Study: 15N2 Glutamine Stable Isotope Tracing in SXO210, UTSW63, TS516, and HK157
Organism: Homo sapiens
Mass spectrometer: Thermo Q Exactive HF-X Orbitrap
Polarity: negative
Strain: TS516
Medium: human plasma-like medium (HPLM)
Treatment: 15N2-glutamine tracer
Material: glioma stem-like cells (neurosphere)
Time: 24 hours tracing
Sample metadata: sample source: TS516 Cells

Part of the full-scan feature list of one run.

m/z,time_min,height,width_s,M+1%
176.010,1.70,7.4e4,24,-
80.965,1.72,9.6e5,6,-
200.129,1.72,9.4e5,7,-
163.076,1.72,7.8e5,8,11
256.192,1.72,2.2e5,14,-
173.957,1.72,1.5e5,13,-
192.052,1.72,1.4e5,9,-
136.991,1.72,1.2e5,9,-
206.013,1.73,8.8e5,7,-
478.293,1.73,2.8e5,37,-
255.087,1.73,2.3e5,22,-
463.265,1.73,1.5e5,30,-
165.979,1.75,9.7e5,7,-
181.015,1.75,8.8e5,55,-
238.858,1.75,7.8e5,8,-
100.940,1.75,6.8e5,8,-
224.040,1.75,4.8e5,165,-
235.971,1.75,2.7e5,8,-
242.985,1.75,1.4e5,254,-
215.931,1.77,7.5e5,6,-
213.024,1.77,7.4e5,151,-
224.861,1.77,6.8e5,8,-
213.963,1.77,5.8e5,8,-
217.929,1.77,5.7e5,5,-
224.881,1.77,3.6e5,6,-
208.000,1.77,2.3e5,162,-
300.891,1.77,2.2e5,7,-
98.691,1.77,2.1e5,7,-
77.633,1.77,1.7e5,7,-
99.207,1.77,1.4e5,7,-
145.015,1.77,1.2e5,15,-
77.588,1.77,1.2e5,8,-
315.175,1.77,1.0e5,13,-
198.905,1.79,5.4e5,5,-
224.859,1.79,4.4e5,8,-
84.951,1.79,3.7e5,6,-
480.309,1.79,2.9e5,34,-
94.964,1.79,1.3e5,14,-
126.009,1.79,1.2e5,38,-
160.010,1.81,4.6e5,38,-
